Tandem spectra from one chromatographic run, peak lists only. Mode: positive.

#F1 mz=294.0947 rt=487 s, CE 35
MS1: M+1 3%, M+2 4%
dominant (> 30 %): 126.0223 / 170.0394 / 139.0255. intermediate (5–30 %): 258.0741 / 102.0457 / 89.0425 / 209.0494 / 196.0468 / 108.0119 / 240.0637 / 133.0594 / 107.0528. minor (≤ 5 %): 149.0776 / 276.0844 / 183.0438 / 167.0484 / 211.0656 / 73.0478 / 86.0511 / 121.0154 / 115.0492 / 152.0293 / 132.0769 / 88.0676 / 168.0240 / 222.0530 / 158.0907 / 126.0598.

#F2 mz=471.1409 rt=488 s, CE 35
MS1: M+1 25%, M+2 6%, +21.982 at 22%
dominant (> 30 %): 184.0737. intermediate (5–30 %): 86.0971. minor (≤ 5 %): 125.0002 / 184.1005 / 184.1420 / 184.0390.

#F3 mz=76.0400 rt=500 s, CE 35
dominant (> 30 %): 76.0400 / 58.0660. intermediate (5–30 %): 55.0469.

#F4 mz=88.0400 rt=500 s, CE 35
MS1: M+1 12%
dominant (> 30 %): 72.0815. intermediate (5–30 %): 76.3515 / 61.0139 / 60.0042 / 53.6063.

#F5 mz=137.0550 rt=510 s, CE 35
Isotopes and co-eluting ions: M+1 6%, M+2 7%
dominant (> 30 %): 91.2895 / 103.0356 / 81.5291 / 96.8959 / 53.5100.

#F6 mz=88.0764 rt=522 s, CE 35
dominant (> 30 %): 72.0815. intermediate (5–30 %): 59.2421 / 53.3844 / 53.7994 / 50.7031.

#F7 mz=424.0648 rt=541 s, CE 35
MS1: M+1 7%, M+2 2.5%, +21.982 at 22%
dominant (> 30 %): 142.0267. minor (≤ 5 %): 141.9805.

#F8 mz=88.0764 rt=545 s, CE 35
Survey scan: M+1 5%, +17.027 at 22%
dominant (> 30 %): 72.0816. intermediate (5–30 %): 55.5726.

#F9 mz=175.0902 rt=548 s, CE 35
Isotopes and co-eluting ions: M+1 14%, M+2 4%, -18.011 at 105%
dominant (> 30 %): 159.0768 / 158.0818 / 101.3129 / 71.5357 / 70.0663 / 64.6360 / 50.5670.

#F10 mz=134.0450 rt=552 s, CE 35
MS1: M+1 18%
dominant (> 30 %): 91.0553 / 91.2885 / 89.0435 / 65.7823 / 131.1078 / 54.2149 / 50.1085.

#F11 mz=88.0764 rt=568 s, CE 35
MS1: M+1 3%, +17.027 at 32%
dominant (> 30 %): 72.0816. intermediate (5–30 %): 68.5231 / 68.6925.

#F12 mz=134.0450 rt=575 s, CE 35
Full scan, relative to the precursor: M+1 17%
dominant (> 30 %): 91.2875 / 94.5114. intermediate (5–30 %): 100.9988 / 59.2034 / 96.3657 / 91.0549 / 54.3649 / 59.1663.

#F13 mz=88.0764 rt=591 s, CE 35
dominant (> 30 %): 72.0818. intermediate (5–30 %): 58.5823 / 84.2458 / 56.9680 / 81.2241 / 50.0755 / 57.0944 / 55.5214.

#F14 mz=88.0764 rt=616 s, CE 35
dominant (> 30 %): 72.0815. intermediate (5–30 %): 70.9960 / 53.9975 / 59.0642.

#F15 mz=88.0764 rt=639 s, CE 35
dominant (> 30 %): 72.0816. intermediate (5–30 %): 79.5308.

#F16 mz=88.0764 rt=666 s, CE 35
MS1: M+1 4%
dominant (> 30 %): 72.0815. intermediate (5–30 %): 82.8764 / 58.5681 / 71.8651 / 51.4150.

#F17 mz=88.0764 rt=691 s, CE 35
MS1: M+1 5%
dominant (> 30 %): 72.0815. intermediate (5–30 %): 72.0782 / 59.9615 / 51.8815.

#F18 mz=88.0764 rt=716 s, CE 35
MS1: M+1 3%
dominant (> 30 %): 72.0816. intermediate (5–30 %): 79.4243 / 71.7214 / 57.5048.

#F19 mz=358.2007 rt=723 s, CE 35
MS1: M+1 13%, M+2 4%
dominant (> 30 %): 212.0953. minor (≤ 5 %): 212.1756 / 212.1288.

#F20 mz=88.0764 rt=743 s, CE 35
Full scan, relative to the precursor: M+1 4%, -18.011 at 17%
dominant (> 30 %): 72.0816. intermediate (5–30 %): 77.9437 / 59.2067 / 78.5305 / 86.0914 / 53.2713.

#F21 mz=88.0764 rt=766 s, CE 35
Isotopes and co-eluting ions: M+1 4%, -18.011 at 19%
dominant (> 30 %): 72.0816. intermediate (5–30 %): 69.5124 / 82.1616 / 51.7966 / 59.6134.

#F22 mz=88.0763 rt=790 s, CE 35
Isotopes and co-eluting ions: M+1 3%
dominant (> 30 %): 72.0818. intermediate (5–30 %): 72.0850 / 60.1836.

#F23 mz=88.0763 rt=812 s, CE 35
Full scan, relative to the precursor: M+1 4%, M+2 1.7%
dominant (> 30 %): 72.0817. intermediate (5–30 %): 85.8242 / 75.4567 / 68.3069 / 65.1940 / 60.5541.

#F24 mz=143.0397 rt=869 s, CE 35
dominant (> 30 %): 120.0240. intermediate (5–30 %): 97.0082 / 124.9378. minor (≤ 5 %): 143.0392 / 102.0140 / 98.0608 / 125.0972 / 50.0500.

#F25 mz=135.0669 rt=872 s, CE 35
dominant (> 30 %): 91.0548 / 50.9376 / 71.9826 / 81.2053.

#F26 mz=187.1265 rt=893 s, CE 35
dominant (> 30 %): 128.9539 / 88.0222. intermediate (5–30 %): 187.1274 / 83.0864 / 136.8366. minor (≤ 5 %): 143.1826 / 56.0565 / 66.8862.

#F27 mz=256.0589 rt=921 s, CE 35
dominant (> 30 %): 193.1340 / 212.0332 / 239.1394. intermediate (5–30 %): 166.9755 / 89.0606 / 212.1301 / 221.1293 / 133.0864.

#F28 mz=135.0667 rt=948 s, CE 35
dominant (> 30 %): 88.0874 / 96.3972 / 58.6033 / 54.4279.

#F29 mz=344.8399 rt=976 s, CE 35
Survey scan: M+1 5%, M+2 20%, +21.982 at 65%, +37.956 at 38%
dominant (> 30 %): 176.8757 / 160.9016. minor (≤ 5 %): 144.9277 / 176.9372 / 160.9574 / 122.1223.

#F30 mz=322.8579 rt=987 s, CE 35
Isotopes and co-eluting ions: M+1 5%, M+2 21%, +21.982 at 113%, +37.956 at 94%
dominant (> 30 %): 160.9016 / 176.8757. minor (≤ 5 %): 94.9304 / 144.9281 / 160.9526 / 123.0748 / 85.0098.

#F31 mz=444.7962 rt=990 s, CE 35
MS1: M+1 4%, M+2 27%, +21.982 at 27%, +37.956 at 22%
dominant (> 30 %): 176.8757. intermediate (5–30 %): 160.9015 / 282.8404. minor (≤ 5 %): 176.8993 / 174.1329 / 219.0048 / 175.9279 / 101.1014.

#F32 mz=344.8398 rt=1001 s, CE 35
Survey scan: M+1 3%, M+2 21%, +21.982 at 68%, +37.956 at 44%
dominant (> 30 %): 176.8756 / 160.9016. intermediate (5–30 %): 144.9281. minor (≤ 5 %): 233.1905.

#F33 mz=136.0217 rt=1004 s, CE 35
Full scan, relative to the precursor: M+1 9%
dominant (> 30 %): 136.0218. minor (≤ 5 %): 96.0735 / 67.1008.

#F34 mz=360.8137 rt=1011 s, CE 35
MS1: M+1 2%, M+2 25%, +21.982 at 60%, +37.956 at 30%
dominant (> 30 %): 176.8757. intermediate (5–30 %): 160.9016. minor (≤ 5 %): 176.8524 / 313.1150 / 213.9079 / 75.0044 / 105.0972.

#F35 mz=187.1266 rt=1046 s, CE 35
dominant (> 30 %): 128.9539 / 88.0223 / 187.1268. intermediate (5–30 %): 83.0863 / 146.9262 / 125.9748 / 132.0550 / 102.0145 / 72.9034.

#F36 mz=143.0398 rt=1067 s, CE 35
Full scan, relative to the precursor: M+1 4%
dominant (> 30 %): 120.0240. intermediate (5–30 %): 97.0082. minor (≤ 5 %): 143.0403 / 102.0138 / 98.0607 / 120.0603 / 97.1016 / 60.8910 / 124.9378.

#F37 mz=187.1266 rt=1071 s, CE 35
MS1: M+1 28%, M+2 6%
dominant (> 30 %): 128.9540 / 88.0223 / 187.1272. intermediate (5–30 %): 83.0867 / 146.9264 / 58.9440 / 52.0392.

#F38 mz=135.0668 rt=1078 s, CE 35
dominant (> 30 %): 88.0585 / 135.0668. intermediate (5–30 %): 73.0657 / 56.9929.

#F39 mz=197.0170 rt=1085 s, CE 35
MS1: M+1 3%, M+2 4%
dominant (> 30 %): 174.9853 / 174.0013. intermediate (5–30 %): 192.0119 / 150.9768. minor (≤ 5 %): 168.9876 / 97.0898.

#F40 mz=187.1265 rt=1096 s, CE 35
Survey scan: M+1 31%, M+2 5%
dominant (> 30 %): 128.9538 / 88.0221 / 187.1266. intermediate (5–30 %): 83.0863 / 105.9461.

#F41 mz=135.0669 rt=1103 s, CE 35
dominant (> 30 %): 88.0585 / 135.0668. intermediate (5–30 %): 73.0655.

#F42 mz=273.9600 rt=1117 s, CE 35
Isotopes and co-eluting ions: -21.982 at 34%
dominant (> 30 %): 256.9350 / 230.0309 / 230.1188 / 196.9792 / 107.9141 / 217.2438 / 145.0611.

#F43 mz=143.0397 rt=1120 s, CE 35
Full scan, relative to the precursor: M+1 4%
dominant (> 30 %): 120.0240. intermediate (5–30 %): 97.0082. minor (≤ 5 %): 143.0400 / 102.0136 / 119.9878 / 78.9977 / 113.0221 / 58.9755 / 133.8725.

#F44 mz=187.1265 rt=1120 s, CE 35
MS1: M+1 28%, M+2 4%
dominant (> 30 %): 128.9538 / 88.0223. intermediate (5–30 %): 187.1270 / 83.0863.

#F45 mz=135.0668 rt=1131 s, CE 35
dominant (> 30 %): 88.0585. intermediate (5–30 %): 135.0669 / 73.0656 / 63.8092 / 72.6590 / 87.5055. minor (≤ 5 %): 52.3177 / 56.4339 / 54.3384.

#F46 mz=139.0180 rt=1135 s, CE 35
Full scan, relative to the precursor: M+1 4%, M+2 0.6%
dominant (> 30 %): 56.9657. intermediate (5–30 %): 116.0027 / 97.9922 / 134.0128. minor (≤ 5 %): 117.0233 / 57.0721.

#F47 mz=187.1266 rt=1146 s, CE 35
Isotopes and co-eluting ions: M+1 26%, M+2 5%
dominant (> 30 %): 128.9537 / 88.0224 / 187.1267. intermediate (5–30 %): 83.0858 / 54.9632.

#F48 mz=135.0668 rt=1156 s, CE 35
dominant (> 30 %): 88.0585 / 135.0670. intermediate (5–30 %): 73.0655 / 74.8916.

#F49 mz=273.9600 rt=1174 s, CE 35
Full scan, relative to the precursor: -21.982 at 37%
dominant (> 30 %): 256.9337 / 165.6421 / 229.6858 / 213.1692 / 144.4891 / 224.5113 / 67.5993. intermediate (5–30 %): 66.2189 / 74.1681 / 62.4675 / 74.4183.

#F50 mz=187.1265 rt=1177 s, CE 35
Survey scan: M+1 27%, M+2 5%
dominant (> 30 %): 128.9537 / 88.0223 / 187.1273. intermediate (5–30 %): 83.0863 / 160.9655 / 139.9227 / 176.0807 / 121.9990 / 53.0340.

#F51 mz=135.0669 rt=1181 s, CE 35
dominant (> 30 %): 88.0586 / 135.0668. intermediate (5–30 %): 73.0658.

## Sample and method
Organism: Mus musculus
MS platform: Thermo Q Exactive Orbitrap
Study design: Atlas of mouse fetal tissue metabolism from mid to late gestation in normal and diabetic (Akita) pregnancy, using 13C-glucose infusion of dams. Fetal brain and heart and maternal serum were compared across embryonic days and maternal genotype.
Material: fetal heart
Genotype: Akita diabetic dam
Health: diabetic pregnancy (hyperglycemic)
Time: embryonic day 15
Treatment: 13C-glucose infusion of dam for 3 hours
Project: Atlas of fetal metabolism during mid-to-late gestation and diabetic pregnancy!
